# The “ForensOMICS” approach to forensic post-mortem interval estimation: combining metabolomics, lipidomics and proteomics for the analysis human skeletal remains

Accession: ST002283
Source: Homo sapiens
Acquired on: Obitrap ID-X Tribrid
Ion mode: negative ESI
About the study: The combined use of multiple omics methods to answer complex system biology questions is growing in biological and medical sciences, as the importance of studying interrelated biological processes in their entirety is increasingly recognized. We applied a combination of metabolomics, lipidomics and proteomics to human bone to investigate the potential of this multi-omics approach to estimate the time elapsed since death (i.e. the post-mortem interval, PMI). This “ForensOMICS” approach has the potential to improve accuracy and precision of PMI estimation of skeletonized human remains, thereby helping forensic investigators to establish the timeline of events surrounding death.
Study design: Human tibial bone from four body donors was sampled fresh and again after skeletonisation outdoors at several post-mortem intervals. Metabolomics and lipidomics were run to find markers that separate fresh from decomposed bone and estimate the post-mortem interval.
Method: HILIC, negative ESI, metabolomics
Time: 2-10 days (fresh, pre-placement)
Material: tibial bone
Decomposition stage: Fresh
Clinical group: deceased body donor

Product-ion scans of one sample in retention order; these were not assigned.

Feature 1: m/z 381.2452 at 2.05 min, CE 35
mz = [79.957, 96.960, 98.057, 183.102, 185.974, 190.842, 239.074, 253.089, 267.105, 295.227, 297.242, 335.218, 381.246];
intensity = [18, 270, 14, 14, 14, 16, 60, 125, 56, 28, 63, 17, 999];

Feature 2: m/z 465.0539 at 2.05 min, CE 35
mz = [70.962, 83.960, 165.859, 223.027, 225.024, 226.975, 273.034, 339.199, 358.992, 397.157, 401.040];
intensity = [217, 227, 209, 355, 270, 262, 245, 999, 905, 661, 348];

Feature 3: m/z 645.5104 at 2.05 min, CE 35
mz = [102.855, 168.086, 193.994, 209.990, 219.174, 245.734, 277.211, 295.226, 305.214, 325.183, 339.198, 371.107, 456.312, 599.357];
intensity = [105, 85, 99, 111, 102, 86, 104, 263, 505, 145, 999, 91, 101, 276];

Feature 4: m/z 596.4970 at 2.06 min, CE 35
mz = [87.052, 90.957, 143.098, 277.061, 278.019, 295.226, 297.242, 298.246, 313.737, 339.198, 465.826];
intensity = [66, 61, 66, 61, 64, 94, 999, 240, 79, 268, 66];

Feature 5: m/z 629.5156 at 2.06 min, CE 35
mz = [85.928, 201.161, 219.022, 226.959, 234.068, 241.264, 297.242, 298.247, 299.258, 305.215, 339.198, 376.352, 397.854, 428.145];
intensity = [222, 250, 215, 239, 255, 260, 999, 345, 851, 359, 289, 217, 238, 266];

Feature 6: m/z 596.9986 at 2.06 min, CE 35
mz = [75.998, 77.945, 104.999, 152.995, 191.938, 194.137, 194.937, 210.829, 212.090, 241.010, 259.298, 281.247, 297.242, 298.245, 466.765];
intensity = [159, 129, 999, 237, 173, 171, 145, 139, 158, 200, 185, 378, 930, 391, 161];

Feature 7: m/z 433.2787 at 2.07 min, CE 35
mz = [68.062, 68.995, 93.858, 112.985, 190.902, 295.226, 297.242, 365.229];
intensity = [90, 178, 106, 458, 100, 309, 999, 768];

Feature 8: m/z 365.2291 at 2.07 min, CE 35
mz = [255.232, 279.231, 297.242, 319.228, 365.229];
intensity = [73, 163, 999, 78, 381];

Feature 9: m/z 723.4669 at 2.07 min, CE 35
mz = [101.089, 125.097, 152.062, 153.119, 187.097, 281.249, 281.998, 305.215, 319.232, 339.201, 472.510, 539.575, 723.472];
intensity = [75, 160, 73, 75, 94, 74, 77, 85, 592, 103, 83, 69, 999];

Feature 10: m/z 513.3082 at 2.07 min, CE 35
mz = [96.960, 127.029, 185.081, 228.203, 317.058, 370.362, 453.278, 453.531, 513.307];
intensity = [64, 28, 27, 34, 34, 34, 38, 30, 999];

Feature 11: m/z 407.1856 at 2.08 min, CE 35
mz = [339.198];
intensity = [999];

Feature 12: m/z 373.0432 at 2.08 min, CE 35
mz = [70.001, 79.957, 88.032, 141.921, 154.960, 225.007, 238.895, 289.287, 305.214, 305.258, 357.013];
intensity = [45, 83, 40, 42, 44, 40, 50, 45, 999, 102, 118];

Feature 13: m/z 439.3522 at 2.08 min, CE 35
mz = [96.960, 141.092, 149.178, 179.834, 189.090, 219.764, 253.216, 319.229, 339.373, 374.123, 433.748];
intensity = [358, 999, 305, 451, 335, 381, 839, 313, 308, 318, 330];

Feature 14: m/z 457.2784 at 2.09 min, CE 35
mz = [96.959, 213.212, 272.230, 321.209, 389.196, 457.277];
intensity = [78, 46, 61, 999, 119, 609];

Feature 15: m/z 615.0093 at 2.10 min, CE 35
mz = [104.999];
intensity = [999];

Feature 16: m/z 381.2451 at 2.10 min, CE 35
mz = [74.981, 77.024, 78.971, 88.897, 90.001, 96.960, 160.010, 224.240, 239.074, 253.089, 267.105, 295.226, 365.214, 381.245];
intensity = [11, 16, 12, 11, 13, 47, 16, 14, 28, 63, 35, 17, 14, 999];

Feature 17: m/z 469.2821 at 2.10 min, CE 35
mz = [96.959, 112.985, 125.096, 145.137, 147.132, 187.096, 207.924, 213.080, 225.185, 248.959, 261.133, 333.072, 354.208, 395.683, 423.119, 428.693, 469.282];
intensity = [54, 115, 124, 34, 36, 72, 34, 44, 199, 44, 41, 102, 32, 38, 56, 38, 999];

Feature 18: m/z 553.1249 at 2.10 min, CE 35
mz = [82.113, 102.893, 197.117, 200.239, 223.027, 225.007, 225.112, 253.216, 255.232, 295.228, 296.230, 315.142, 467.791];
intensity = [205, 225, 791, 237, 318, 999, 732, 633, 817, 294, 269, 269, 272];

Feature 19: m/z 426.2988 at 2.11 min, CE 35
mz = [65.046, 111.949, 164.071, 216.907, 247.777, 310.321, 351.388, 426.295];
intensity = [663, 678, 999, 685, 736, 947, 805, 886];

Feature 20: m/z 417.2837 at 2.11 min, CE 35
mz = [115.439, 125.464, 126.405, 173.404, 190.024];
intensity = [134, 141, 137, 999, 151];

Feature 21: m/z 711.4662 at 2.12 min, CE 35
mz = [88.068, 99.086, 104.984, 125.097, 180.839, 185.118, 255.234, 295.229, 305.861, 322.233, 339.200, 351.415, 368.244, 422.321, 582.714, 647.337, 711.471];
intensity = [86, 71, 76, 244, 79, 121, 245, 106, 86, 80, 174, 77, 92, 86, 83, 162, 999];

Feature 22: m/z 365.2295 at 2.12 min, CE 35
mz = [181.971, 251.238, 252.301, 255.232, 257.238, 279.232, 291.981, 297.242, 365.228];
intensity = [40, 49, 41, 136, 57, 52, 42, 999, 239];

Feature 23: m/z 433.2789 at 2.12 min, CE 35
mz = [77.928, 112.985, 132.089, 149.009, 165.040, 295.227, 297.242, 365.230, 371.294];
intensity = [125, 148, 106, 375, 999, 503, 622, 721, 130];

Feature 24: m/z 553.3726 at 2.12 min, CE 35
mz = [80.898, 100.933, 181.122, 197.117, 207.102, 223.027, 225.006, 225.112, 227.059, 236.018, 243.123, 253.216, 255.232, 281.247, 295.225, 297.134, 299.148, 315.143, 317.159, 406.305, 503.432, 553.373];
intensity = [43, 43, 42, 220, 44, 57, 100, 201, 37, 39, 69, 175, 341, 39, 39, 52, 45, 37, 94, 45, 39, 999];

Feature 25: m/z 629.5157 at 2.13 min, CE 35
mz = [295.227, 297.242];
intensity = [63, 999];

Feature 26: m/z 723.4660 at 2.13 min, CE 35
mz = [107.979, 173.186, 177.980, 197.119, 255.232, 319.232, 335.666, 545.320, 668.738, 677.695, 723.473];
intensity = [170, 168, 189, 253, 407, 999, 206, 232, 191, 176, 946];

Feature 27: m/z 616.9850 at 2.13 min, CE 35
mz = [84.990, 156.874, 251.282, 319.230, 364.982, 375.238, 407.088, 422.472, 461.830, 462.283, 480.296, 481.297, 570.345, 570.461, 571.348, 595.027];
intensity = [613, 90, 77, 133, 80, 102, 77, 89, 83, 124, 999, 279, 512, 89, 145, 78];

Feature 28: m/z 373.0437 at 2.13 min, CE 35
mz = [237.972, 289.871, 305.214, 327.280, 335.985, 357.012];
intensity = [163, 150, 999, 176, 158, 347];

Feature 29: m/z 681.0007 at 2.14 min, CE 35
mz = [84.990, 170.990];
intensity = [999, 272];

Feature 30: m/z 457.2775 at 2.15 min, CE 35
mz = [89.029, 118.004, 128.909, 227.201, 321.209, 389.196, 457.277];
intensity = [111, 112, 113, 219, 682, 212, 999];
